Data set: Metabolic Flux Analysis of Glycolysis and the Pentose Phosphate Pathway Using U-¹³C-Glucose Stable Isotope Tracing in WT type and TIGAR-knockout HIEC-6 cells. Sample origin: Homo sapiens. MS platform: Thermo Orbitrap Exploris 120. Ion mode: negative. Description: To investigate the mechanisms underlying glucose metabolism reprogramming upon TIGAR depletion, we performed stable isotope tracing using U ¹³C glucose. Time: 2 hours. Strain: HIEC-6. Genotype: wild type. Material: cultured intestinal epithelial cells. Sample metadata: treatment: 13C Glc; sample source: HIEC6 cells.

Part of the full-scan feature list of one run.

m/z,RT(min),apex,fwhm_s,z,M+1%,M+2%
845.6106,0.39,6.1e5,4,-,-,-
432.1923,0.39,5.9e5,3,-,-,-
864.5762,0.39,5.9e5,3,1,54,-
450.3589,0.39,4.6e5,3,-,-,-
585.5100,0.39,4.2e5,2,1,54,-
559.4706,0.39,3.0e5,2,-,-,-
267.2733,0.39,2.7e5,3,-,-,-
789.5480,0.39,2.7e5,2,-,-,-
120.0316,0.39,2.5e5,15,-,-,-
615.4580,0.39,2.4e5,2,-,-,-
802.5600,0.39,2.2e5,4,-,-,-
372.2754,0.39,2.1e5,3,-,-,-
210.1581,0.39,2.1e5,7,-,-,-
840.5760,0.39,1.1e6,3,1,44,-
201.0710,0.39,8.2e5,4,-,-,-
309.1745,0.39,6.2e5,3,-,-,-
843.5948,0.39,4.6e5,2,-,-,-
90.0097,0.39,3.3e5,1,-,-,-
313.1917,0.39,2.7e5,4,-,-,-
200.0120,0.39,2.3e5,1,-,-,-
794.5334,0.39,2.0e5,3,1,75,-
892.6065,0.39,2.0e5,4,-,-,-
461.2940,0.39,1.9e5,4,-,-,-
350.1252,0.39,1.8e5,1,-,-,-
203.0866,0.39,1.7e6,4,-,-,-
299.2016,0.39,1.5e6,2,1,20,-
249.1496,0.39,1.1e6,2,1,15,-
866.5917,0.39,1.0e6,3,-,-,-
533.4550,0.39,8.1e5,2,1,32,-
184.9843,0.39,7.1e5,2,-,-,-
426.9678,0.39,5.9e5,2,-,-,-
91.0301,0.39,5.3e5,1,-,-,-
838.5606,0.39,4.9e5,3,1,45,-
746.5132,0.39,3.7e5,4,1,53,-
814.5606,0.39,3.3e5,3,1,69,-
158.0611,0.39,3.2e5,2,-,-,-
267.2642,0.39,3.1e5,2,-,-,-
411.2388,0.39,2.6e5,2,-,-,-
335.2205,0.39,2.5e5,3,-,-,-
166.0510,0.39,2.4e5,1,-,-,-
790.5604,0.40,1.8e6,4,1,54,13
844.6073,0.40,1.4e6,4,-,-,-
770.5342,0.40,1.3e6,3,1,48,-
239.2017,0.40,8.1e5,3,-,-,-
277.2173,0.40,6.9e5,3,1,16,-
768.5183,0.40,5.2e5,3,1,34,-
277.1445,0.40,4.9e5,1,-,-,-
804.5760,0.40,4.3e5,3,1,53,-
267.1437,0.40,3.1e5,3,-,-,-
796.5486,0.40,3.0e5,2,-,-,-
271.2867,0.40,2.9e5,2,-,-,-
748.5495,0.40,2.9e5,3,1,48,-
422.3276,0.40,2.9e5,3,-,-,-
720.5184,0.40,2.8e5,3,-,-,-
381.1343,0.40,2.4e5,2,-,-,-
697.3918,0.40,2.4e5,3,-,-,-
788.5234,0.40,2.3e5,3,1,61,-
340.2100,0.40,2.0e5,3,-,-,-
762.5080,0.40,2.0e5,4,-,-,-
776.5438,0.40,1.9e5,1,-,-,-
165.0409,0.40,1.4e6,1,-,-,-
149.0096,0.40,7.4e5,1,-,-,-
842.5916,0.40,6.6e5,3,-,-,-
193.0870,0.40,4.6e5,2,-,-,-
788.5447,0.40,4.3e5,4,-,-,-
152.0353,0.40,3.9e5,1,-,-,-
748.5284,0.40,3.5e5,4,1,55,-
419.2390,0.40,3.1e5,3,-,-,-
830.5920,0.40,2.9e5,3,-,-,-
505.4240,0.40,2.5e5,2,-,-,-
764.5444,0.40,2.5e5,4,1,49,-
147.0452,0.40,2.4e5,1,-,-,-
323.2204,0.40,2.4e5,2,-,-,-
763.5324,0.40,1.9e5,3,-,-,-
847.6214,0.40,1.8e5,2,-,-,-
283.2279,0.40,1.8e5,3,-,-,-
199.1702,0.41,8.7e5,1,-,-,-
722.5343,0.41,7.3e5,4,1,39,-
357.1496,0.41,6.2e5,4,1,22,-
149.0608,0.41,5.2e5,4,-,-,-
251.2016,0.41,4.5e5,3,-,-,-
722.5130,0.41,3.8e5,2,1,57,-
79.0301,0.41,2.4e5,2,-,-,-
765.5270,0.41,2.1e5,3,-,-,-
247.1704,0.41,1.9e5,2,-,-,-
225.1860,0.41,1.3e6,2,1,17,17
299.0264,0.41,9.0e5,2,-,-,-
309.2047,0.41,8.5e5,2,1,20,-
283.1105,0.41,5.2e5,2,1,20,-
664.4348,0.41,4.6e5,3,1,36,-
766.5390,0.41,3.7e5,4,1,34,-
237.1860,0.41,3.5e5,3,-,-,-
249.1861,0.41,3.5e5,3,-,-,-
820.5981,0.41,3.3e5,4,-,-,-
342.2471,0.41,2.9e5,4,-,-,-
309.1532,0.41,2.9e5,2,-,-,-
319.2279,0.41,2.5e5,3,-,-,-
283.1373,0.41,2.4e5,2,-,-,-
354.2472,0.41,2.4e5,2,-,-,-
370.2785,0.41,2.3e5,3,-,-,-
445.1869,0.41,2.1e5,3,-,-,-
323.1687,0.41,2.1e5,3,-,-,-
742.5393,0.41,2.1e5,4,-,-,-
239.2419,0.41,1.8e5,2,-,-,-
666.4505,0.42,1.7e6,4,1,41,10
299.2592,0.42,1.0e6,4,1,20,-
159.9392,0.42,6.8e5,18,-,-,-
690.4503,0.42,4.7e5,4,1,54,-
762.5290,0.42,2.8e5,4,-,-,-
846.6180,0.42,2.0e5,4,-,-,-
295.2281,0.42,5.7e5,3,1,21,-
118.9269,0.42,4.4e5,10,-,-,-
764.5236,0.42,3.1e5,4,-,-,-
169.0870,0.42,2.7e5,2,-,-,-
481.1635,0.42,2.3e5,4,-,-,-
295.1374,0.42,2.0e5,2,-,-,-
328.2313,0.42,1.8e5,4,-,-,-
195.1391,0.43,1.8e6,2,1,13,-
239.1289,0.43,9.4e5,2,-,-,-
168.9894,0.43,8.0e5,9,-,-,-
144.0455,0.43,4.0e5,1,-,-,-
277.1809,0.43,2.6e5,3,-,-,-
293.2123,0.43,2.5e5,3,-,-,-
150.0019,0.43,2.2e5,1,-,-,-
556.2684,0.43,2.1e5,2,-,-,-
160.9355,0.43,1.6e6,4,-,-,-
248.9733,0.43,5.3e5,2,-,-,-
207.1390,0.43,4.2e5,4,-,-,-
151.0401,0.43,3.8e5,1,-,-,-
197.0204,0.43,3.7e5,2,-,-,-
255.1968,0.43,3.5e5,3,-,-,-
223.1704,0.43,3.2e5,3,-,-,-
349.1445,0.43,2.3e5,3,-,-,-
121.0295,0.43,1.5e6,1,1,10,-
211.1704,0.43,5.2e5,2,1,15,-
273.1708,0.43,2.9e5,2,-,-,-
281.1733,0.43,2.5e5,2,-,-,-
224.0564,0.43,1.9e5,2,-,-,-
117.9287,0.44,1.3e6,2,1,10,-
235.1704,0.44,3.1e5,2,-,-,-
285.2436,0.44,2.5e5,4,-,-,-
762.5850,0.44,1.9e5,5,-,-,-
311.2229,0.44,3.1e5,5,1,31,-
708.4457,0.44,2.2e5,3,-,-,-
151.0765,0.44,1.8e5,2,-,-,-
271.2279,0.45,1.7e6,3,1,15,-
225.0720,0.45,1.1e6,2,1,8,-
94.0047,0.45,1.9e5,1,-,-,-
142.9249,0.45,4.4e5,9,-,-,-
369.0564,0.45,4.3e5,2,-,-,-
761.5819,0.45,4.0e5,5,-,-,-
197.1547,0.46,6.6e5,2,1,15,-
759.5657,0.46,4.0e5,5,1,58,-
165.8373,0.46,6.3e5,3,-,-,-
277.1446,0.46,5.3e5,2,1,20,-
630.3413,0.46,4.0e5,4,1,36,-
241.1810,0.46,2.7e5,3,1,21,-
353.0489,0.47,7.2e5,2,1,21,-
230.9969,0.47,5.7e5,2,-,-,-
84.9906,0.47,4.0e5,1,-,-,-
273.1272,0.47,1.0e6,5,2,28,-
251.1653,0.47,7.8e5,2,1,18,-
733.5503,0.47,2.9e5,4,1,35,-
182.0095,0.47,2.1e5,1,-,-,-
183.0047,0.48,1.5e6,1,1,7,-
165.8373,0.48,7.3e5,3,-,-,-
163.8403,0.48,7.2e5,5,-,-,-
241.0731,0.48,5.4e5,2,1,17,-
201.0227,0.48,4.2e5,2,1,12,-
167.8344,0.48,2.8e5,5,-,-,-
144.8664,0.48,2.3e5,6,-,-,-
157.1232,0.48,4.1e5,2,-,-,-
236.0963,0.48,3.3e5,2,-,-,-
146.8634,0.48,1.8e5,5,-,-,-
160.9355,0.48,1.5e6,2,-,-,-
162.9824,0.48,8.3e5,1,-,-,-
93.0094,0.48,6.8e5,1,-,-,-
227.1653,0.48,2.9e5,4,1,18,-
253.1234,0.48,1.9e5,2,-,-,-
221.1547,0.49,5.4e5,2,1,21,-
183.1390,0.49,4.3e5,4,1,14,-
309.1703,0.49,2.7e5,4,-,-,-
295.1339,0.49,2.7e5,4,1,25,-
313.2385,0.49,2.3e5,6,-,-,-
472.2188,0.49,2.1e5,3,-,-,-
190.8593,0.49,1.8e5,6,-,-,-
293.1758,0.49,1.8e6,2,1,18,2
236.1054,0.49,1.0e6,2,1,15,-
554.2894,0.49,4.7e5,6,1,36,-
211.0563,0.49,3.3e5,1,-,-,-
393.1010,0.49,2.1e5,2,-,-,-
243.1966,0.49,1.9e5,3,-,-,-
552.2733,0.50,1.2e6,5,-,-,-
225.0076,0.50,7.4e5,2,-,-,-
315.2541,0.50,2.1e5,5,-,-,-
283.1915,0.50,2.0e5,4,-,-,-
98.9491,0.50,3.5e5,1,-,-,-
610.2763,0.50,1.8e5,4,-,-,-
239.1264,0.51,7.5e5,2,1,13,-
99.0087,0.51,3.2e5,2,-,-,-
414.2133,0.51,9.9e5,3,1,23,-
506.2888,0.51,4.1e5,5,1,30,-
553.2767,0.51,3.7e5,6,-,-,-
118.9269,0.51,3.4e5,8,-,-,-
117.9287,0.52,1.2e6,4,-,-,-
213.1496,0.52,6.2e5,2,1,17,-
167.0201,0.52,2.9e5,1,-,-,-
149.0096,0.52,2.6e5,1,-,-,-
172.0404,0.52,2.6e5,1,-,-,-
169.1234,0.52,1.9e5,3,-,-,-
159.0564,0.52,1.8e5,2,-,-,-
143.1077,0.53,1.5e6,1,-,-,-
269.1395,0.53,6.2e5,3,1,22,-
629.3657,0.53,3.3e5,4,-,-,-
99.0088,0.53,2.5e5,1,-,-,-
72.9931,0.53,2.2e5,2,-,-,-
640.2924,0.53,2.0e5,4,1,32,-
482.2947,0.53,1.8e5,4,1,30,-
478.2576,0.53,1.8e5,4,-,-,-
526.2576,0.53,7.4e5,5,-,-,-
270.2075,0.53,7.4e5,3,1,18,-
480.2732,0.53,3.9e5,5,1,28,-
225.1496,0.53,3.5e5,4,-,-,-
558.3336,0.53,2.8e5,4,1,36,42
191.1077,0.53,1.9e5,2,-,-,-
83.0502,0.53,1.8e5,2,-,-,-
160.9355,0.54,1.7e6,4,-,-,-
289.1657,0.54,5.8e5,2,-,-,-
199.1339,0.54,5.3e5,1,-,-,-
285.2072,0.54,3.1e5,3,-,-,-
565.3623,0.54,3.0e5,4,1,30,-
85.0043,0.54,2.8e5,31,-,-,-
304.9790,0.54,2.5e5,7,-,-,-
226.0179,0.54,2.3e5,1,-,-,-
885.5500,0.54,7.3e5,5,1,56,-
883.5341,0.54,5.4e5,5,1,49,-
273.1343,0.54,2.9e5,2,-,-,-
201.1496,0.54,2.8e5,2,-,-,-
664.3811,0.54,2.3e5,4,1,40,-
557.3205,0.54,2.3e5,2,-,-,-
538.3513,0.54,1.8e5,4,1,30,-
662.3653,0.54,1.8e5,3,-,-,-
638.2768,0.54,1.8e5,3,-,-,-
297.1344,0.55,1.1e6,2,1,14,-
626.3463,0.55,1.0e6,4,1,38,-
628.3624,0.55,8.5e5,4,-,-,-
508.3409,0.55,8.4e5,4,1,32,-
555.2728,0.55,8.3e5,4,1,32,-
506.3252,0.55,6.8e5,3,1,37,-
168.9894,0.55,6.2e5,7,-,-,-
201.1132,0.55,5.6e5,1,-,-,-
604.3627,0.55,5.2e5,4,1,40,-
125.0972,0.55,4.2e5,1,-,-,-
583.3600,0.55,3.7e5,4,-,-,-
509.2884,0.55,3.1e5,3,1,27,-
563.3467,0.55,2.5e5,2,1,33,-
527.2610,0.55,2.2e5,5,-,-,-
259.1116,0.55,1.9e5,2,-,-,-
300.0878,0.55,1.9e5,1,-,-,-
429.1587,0.55,1.9e5,2,-,-,-
602.3465,0.55,1.2e6,3,1,33,-
568.3621,0.55,7.6e5,3,1,25,-
114.9341,0.55,6.2e5,10,-,-,-
258.9723,0.55,5.4e5,1,-,-,-
215.1653,0.55,4.1e5,1,-,-,-
353.0697,0.55,4.0e5,1,-,-,-
530.3014,0.55,3.6e5,2,1,26,34
600.3308,0.55,3.6e5,2,1,32,-
141.0016,0.55,3.5e5,1,-,-,-
636.3495,0.55,3.4e5,2,1,41,-
566.3463,0.55,3.4e5,2,1,44,-
256.1918,0.55,3.3e5,1,-,-,-
612.2611,0.55,3.0e5,2,1,32,-
335.1477,0.55,3.0e5,2,-,-,-
155.1078,0.55,2.4e5,2,-,-,-
529.2580,0.55,2.1e5,2,-,-,-
556.3171,0.55,2.0e5,3,-,-,-
97.0117,0.55,1.8e5,1,-,-,-
524.2783,0.56,1.6e6,2,1,25,-
552.3308,0.56,1.2e6,2,1,32,-
187.1340,0.56,9.7e5,1,-,-,-
401.0878,0.56,9.5e5,1,1,23,-
199.1340,0.56,9.0e5,2,1,15,-
526.2945,0.56,6.8e5,2,1,26,-
436.2834,0.56,6.4e5,2,1,23,-
211.1340,0.56,6.0e5,3,1,11,-
578.3464,0.56,5.9e5,2,1,37,-
464.3148,0.56,5.6e5,2,1,20,-
345.2282,0.56,4.8e5,1,1,18,-
275.0944,0.56,4.6e5,1,-,-,-
462.2991,0.56,4.5e5,2,1,23,-
537.3311,0.56,4.4e5,2,1,28,-
540.3307,0.56,4.3e5,2,1,27,-
165.0557,0.56,3.7e5,1,-,-,-
287.2228,0.56,3.6e5,2,-,-,-
249.0323,0.56,3.4e5,1,-,-,-
487.3057,0.56,3.3e5,2,-,-,-
327.2178,0.56,2.5e5,2,-,-,-
197.1183,0.56,2.5e5,2,-,-,-
100.9336,0.56,2.1e5,2,-,-,-
227.1290,0.56,2.1e5,2,-,-,-
540.3674,0.56,2.0e5,2,1,46,-
183.1027,0.56,1.9e5,1,-,-,-
391.2854,0.56,1.9e5,2,-,-,-
255.1602,0.56,1.8e5,2,-,-,-
478.2939,0.56,1.5e6,2,1,24,-
193.0904,0.56,1.3e6,1,-,-,-
209.0947,0.56,1.2e6,1,-,-,-
185.1183,0.56,7.7e5,2,-,-,-
172.9914,0.56,7.6e5,1,-,-,-
498.2628,0.56,6.6e5,2,1,37,-
177.0921,0.56,6.2e5,1,-,-,-
452.2783,0.56,6.2e5,2,1,25,-
365.1176,0.56,5.5e5,1,-,-,-
221.0820,0.56,5.1e5,1,-,-,-
514.3246,0.56,5.1e5,1,1,25,-
173.1183,0.56,4.0e5,2,-,-,-
287.1401,0.56,3.7e5,1,-,-,-
526.3147,0.56,3.7e5,2,1,32,58
149.0608,0.56,3.4e5,1,-,-,-
349.1059,0.56,3.3e5,1,-,-,-
435.2517,0.56,3.1e5,2,1,47,-
483.1695,0.56,3.1e5,2,-,-,-
181.0506,0.56,3.1e5,1,-,-,-
277.0718,0.56,3.1e5,1,-,-,-
255.1027,0.56,2.9e5,1,-,-,-
569.2647,0.56,2.5e5,2,-,-,-
277.0177,0.56,2.5e5,1,-,-,-
94.0298,0.56,2.4e5,1,-,-,-
301.2021,0.56,2.3e5,1,-,-,-
409.2359,0.56,2.3e5,2,-,-,-
450.2626,0.56,2.2e5,2,-,-,-
259.1915,0.56,2.1e5,1,-,-,-
331.2490,0.56,2.0e5,1,-,-,-
444.2239,0.56,2.0e5,2,-,-,-
129.0921,0.56,1.9e5,2,-,-,-
239.1289,0.56,1.9e5,1,-,-,-
498.2895,0.57,1.2e6,2,1,29,-
285.1262,0.57,8.8e5,2,1,17,-
134.0473,0.57,4.3e5,2,-,-,-
343.2126,0.57,3.5e5,2,1,22,-
225.1609,0.57,3.2e5,1,-,-,-
296.0824,0.57,2.3e5,1,-,-,-
346.1230,0.57,1.8e5,1,-,-,-
171.0597,0.57,7.7e5,2,-,-,-
514.1402,0.57,2.7e5,1,-,-,-
342.1013,0.57,2.5e5,2,-,-,-
333.0915,0.57,1.7e6,2,1,19,-
160.9358,0.57,1.3e6,1,-,-,-
380.2207,0.57,3.5e5,3,1,25,-
667.1901,0.57,2.7e5,1,1,43,-
166.0146,0.57,2.2e5,3,-,-,-
415.0945,0.58,9.2e5,2,1,23,-
418.0690,0.58,8.6e5,2,1,19,-
461.9624,0.58,4.6e5,2,1,17,68
431.0222,0.58,2.6e5,2,1,17,-
355.0734,0.58,2.1e5,2,-,-,-
387.0326,0.58,1.8e5,2,-,-,-
391.0500,0.58,3.5e5,2,1,20,39
141.0170,0.59,1.1e6,4,-,-,-
163.8403,0.59,5.3e5,2,-,-,-
165.8373,0.60,5.0e5,2,-,-,-
188.9863,0.60,2.8e5,2,-,-,-
118.9269,0.60,2.3e5,1,-,-,-
146.9660,0.62,2.3e5,2,-,-,-
195.9058,0.62,3.5e5,18,-,-,-
171.0485,0.62,2.8e5,2,-,-,-
118.9269,0.63,2.6e5,1,-,-,-
141.0170,0.63,1.1e6,2,-,-,-
165.8373,0.63,5.7e5,2,-,-,-
160.9357,0.66,1.2e6,1,-,-,-
165.8373,0.66,5.9e5,2,-,-,-
168.9894,0.67,5.4e5,4,-,-,-
114.9341,0.67,4.9e5,2,-,-,-
118.9269,0.67,2.6e5,2,-,-,-
191.9838,0.67,2.4e5,4,-,-,-
146.8634,0.68,2.0e5,17,-,-,-
168.9894,0.70,5.8e5,9,-,-,-
160.9355,0.70,1.5e6,3,-,-,-
163.8403,0.70,6.9e5,11,-,-,-
165.8373,0.70,6.3e5,4,-,-,-
159.9392,0.70,5.4e5,7,-,-,-
114.9341,0.70,5.0e5,2,-,-,-
241.0830,0.70,3.5e5,8,-,-,-
160.9357,0.71,1.2e6,2,-,-,-
117.9287,0.72,1.2e6,12,-,-,-
114.9341,0.72,4.8e5,1,-,-,-
167.8344,0.72,2.2e5,18,-,-,-
171.0485,0.73,2.9e5,2,-,-,-
347.2439,0.73,2.0e5,19,1,26,-
114.9341,0.74,4.9e5,1,-,-,-
207.0121,0.74,4.8e5,6,1,13,-
118.9269,0.74,3.2e5,8,-,-,-
73.0295,0.74,2.8e5,12,-,-,-
162.9029,0.74,2.7e5,2,-,-,-
164.9000,0.74,1.8e5,2,-,-,-
165.8373,0.75,6.5e5,2,-,-,-
144.8664,0.75,2.8e5,17,-,-,-
114.9341,0.76,4.6e5,3,-,-,-
191.9838,0.76,2.4e5,14,-,-,-
